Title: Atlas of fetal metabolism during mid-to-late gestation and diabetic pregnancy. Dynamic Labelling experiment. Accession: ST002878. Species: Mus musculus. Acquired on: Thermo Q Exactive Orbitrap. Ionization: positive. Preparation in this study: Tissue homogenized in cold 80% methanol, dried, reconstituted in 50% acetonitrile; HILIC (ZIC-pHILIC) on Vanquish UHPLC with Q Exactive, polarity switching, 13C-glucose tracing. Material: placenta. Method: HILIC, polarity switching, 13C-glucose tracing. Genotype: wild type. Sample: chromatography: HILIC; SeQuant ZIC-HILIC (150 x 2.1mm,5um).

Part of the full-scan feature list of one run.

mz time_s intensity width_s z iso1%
115.1231 227 1.5e4 116 - -
310.1277 227 1.3e4 38 - -
271.0917 227 9.9e3 16 - -
165.0755 227 6.9e3 13 - -
226.0682 227 6.2e3 23 - -
126.0219 230 4.0e4 19 - -
211.9960 230 3.4e4 19 - -
215.1386 230 2.7e4 10 - -
190.0139 230 2.2e4 16 - -
423.0828 230 2.1e4 13 - -
174.0758 230 1.6e4 62 - -
208.0966 230 1.2e4 45 - -
159.0762 230 6.1e3 29 - -
462.1452 230 4.9e3 13 - -
103.0543 233 9.2e4 13 - -
112.1082 233 4.9e4 67 - -
255.1444 233 4.9e4 32 - -
230.1381 233 4.6e4 29 - -
146.1174 233 4.2e4 25 - -
215.0479 233 3.7e4 19 - -
115.0633 233 2.7e4 16 - -
146.0810 233 2.5e4 32 - -
245.0583 233 2.2e4 25 - -
152.0564 233 2.0e4 22 - -
168.0322 233 1.6e4 16 - -
362.2315 233 9.8e3 22 - -
262.1432 233 8.6e3 99 - -
84.0449 233 8.1e3 109 - -
328.1382 236 1.1e5 29 1 18
120.0753 236 3.3e4 13 - -
325.1530 236 2.7e4 16 - -
79.0232 236 2.5e4 16 - -
192.0687 236 2.4e4 13 - -
205.1182 236 2.2e4 29 - -
350.1201 236 2.0e4 29 - -
150.0265 236 1.8e4 155 - -
200.0913 236 1.3e4 35 - -
176.0915 236 1.2e4 90 - -
370.1850 236 9.5e3 81 - -
296.1484 236 8.8e3 19 - -
278.1162 236 6.4e3 36 - -
144.0654 239 7.5e4 36 - -
237.0863 239 4.9e4 16 1 26
158.1261 239 4.1e4 23 - -
255.1334 239 3.3e4 23 - -
181.0525 239 3.2e4 22 - -
214.0639 239 2.6e4 22 - -
212.0745 239 2.1e4 22 - -
159.0649 239 1.8e4 22 - -
156.0653 239 1.8e4 32 - -
334.1583 239 1.2e4 29 - -
177.0544 239 1.1e4 122 - -
168.1127 239 1.1e4 23 - -
170.0923 239 9.2e3 16 - -
420.3181 239 8.3e3 122 - -
538.0106 239 7.0e3 106 - -
138.0547 243 1.1e5 16 - -
210.0498 243 8.6e4 16 - -
190.0859 243 8.5e4 16 - -
132.0654 243 8.1e4 29 - -
229.1541 243 7.9e4 26 1 16
159.1144 243 6.9e4 16 - -
212.1054 243 6.9e4 100 - -
289.1750 243 5.7e4 26 1 14
213.0939 243 5.3e4 97 - -
631.8019 243 3.8e4 16 - -
180.0323 243 3.3e4 20 - -
91.0546 243 3.2e4 36 - -
113.1092 243 2.2e4 13 - -
548.2950 243 1.9e4 20 - -
288.1543 243 1.7e4 20 - -
437.1689 243 1.7e4 16 - -
208.1175 243 1.7e4 16 - -
174.1122 243 1.6e4 33 - -
248.0636 243 1.4e4 16 - -
163.0419 243 1.4e4 19 - -
112.0757 243 1.4e4 13 - -
404.2169 243 1.3e4 13 - -
117.0659 243 1.2e4 139 - -
237.1955 243 1.2e4 71 - -
206.0891 243 1.2e4 29 - -
232.1173 243 1.1e4 36 - -
253.1082 243 9.3e3 36 - -
346.2368 243 9.2e3 42 - -
121.0648 243 8.7e3 32 - -
332.1847 243 8.4e3 81 - -
197.1534 243 8.2e3 68 - -
122.0601 243 7.6e3 122 - -
327.0771 243 7.4e3 42 - -
100.0873 243 6.3e3 26 - -
486.2792 243 6.1e3 39 - -
214.0984 246 9.1e4 52 - -
276.1435 246 6.9e4 23 - -
120.0764 246 6.8e4 16 - -
298.1138 246 6.4e4 20 - -
120.0854 246 6.1e4 17 - -
212.0864 246 5.7e4 81 - -
107.0494 246 5.2e4 16 - -
168.0687 246 5.2e4 148 - -
120.0846 246 4.7e4 13 - -
112.1086 246 4.6e4 84 - -
121.0780 246 4.0e4 16 - -
246.1442 246 3.9e4 33 - -
300.1739 246 3.3e4 23 - -
167.0832 246 3.3e4 16 - -
244.0633 246 2.9e4 16 - -
315.2271 246 2.0e4 16 - -
208.0634 246 1.7e4 23 - -
77.0385 246 1.6e4 13 - -
158.0969 246 1.5e4 23 - -
113.0347 246 1.2e4 23 - -
253.1176 246 1.2e4 13 - -
119.0729 246 1.2e4 13 - -
189.0728 246 1.1e4 13 - -
136.0867 246 1.0e4 36 - -
227.1387 246 1.0e4 30 - -
126.0549 246 9.5e3 26 - -
152.0375 246 9.2e3 20 - -
148.0753 246 9.1e3 13 - -
72.0449 246 8.9e3 20 - -
252.1438 246 8.9e3 90 - -
313.1426 249 5.0e4 161 - -
316.1358 249 4.8e4 23 - -
212.1091 249 2.5e4 23 - -
246.1331 249 2.0e4 20 - -
187.1074 249 2.0e4 46 - -
293.1697 249 2.0e4 20 - -
256.0876 249 1.6e4 17 - -
115.0584 249 1.5e4 16 - -
272.2576 249 1.5e4 17 - -
231.1335 249 8.8e3 14 - -
201.0868 249 7.0e3 26 - -
93.0703 249 6.6e3 26 - -
88.0761 253 1.0e5 14 - -
302.1239 253 3.6e4 14 - -
211.1009 253 2.7e4 20 - -
148.0603 253 1.6e4 17 - -
210.1123 253 1.5e4 26 - -
338.0855 253 1.2e4 20 - -
144.9819 256 9.7e4 49 - -
180.1016 256 2.1e4 36 - -
374.1043 256 2.0e4 14 - -
229.1176 256 1.7e4 26 - -
112.0756 256 1.3e4 17 - -
130.1589 260 9.1e4 81 - -
362.0849 260 6.1e4 20 - -
330.0589 260 4.6e4 17 - -
240.1085 260 3.2e4 17 - -
111.0555 260 2.8e4 151 - -
113.1091 260 2.5e4 20 - -
164.0374 260 2.2e4 13 - -
110.0351 260 2.0e4 13 - -
182.1174 260 1.0e4 23 - -
95.0607 263 1.1e5 26 - -
88.0761 263 8.7e4 26 - -
144.0923 263 5.2e4 20 - -
206.1018 263 3.8e4 20 - -
148.0966 263 2.4e4 17 - -
320.2059 263 2.3e4 23 - -
361.1380 263 2.0e4 33 - -
251.0539 263 1.6e4 103 - -
292.0347 263 1.5e4 20 - -
239.1017 263 1.4e4 13 - -
335.1954 263 1.1e4 136 - -
228.0972 266 1.1e5 20 - -
112.0873 266 5.8e4 161 - -
287.1956 266 5.6e4 13 - -
84.0802 266 5.4e4 16 - -
152.0470 266 5.0e4 33 - -
158.0809 266 4.5e4 23 - -
175.0013 266 4.0e4 13 - -
217.0679 266 3.7e4 20 - -
514.3108 269 7.5e4 13 - -
176.0657 269 4.0e4 16 - -
144.0831 269 4.0e4 16 - -
213.1229 269 2.5e4 39 - -
76.0762 273 1.0e5 16 - -
146.0596 273 9.6e4 13 - -
90.0917 273 7.4e4 164 - -
423.1817 273 4.8e4 20 - -
221.0915 273 3.8e4 16 - -
163.0863 273 3.7e4 13 - -
133.0987 273 2.7e4 13 - -
370.2324 273 2.2e4 20 - -
232.1285 273 2.1e4 16 - -
94.0654 276 6.0e4 13 - -
100.1110 276 4.2e4 16 - -
241.0789 279 8.4e4 13 - -
206.0394 279 5.7e4 13 - -
102.0553 291 1.0e5 34 - -
249.0604 303 6.6e4 13 - -
170.0599 303 6.0e4 13 - -
279.0926 307 5.5e4 66 - -
445.1636 307 4.2e4 63 - -
302.1204 307 4.0e4 13 - -
245.1853 307 3.7e4 16 - -
95.0607 310 1.0e5 13 - -
239.1384 310 9.9e4 63 - -
88.0761 310 9.5e4 19 - -
144.9820 310 8.8e4 63 - -
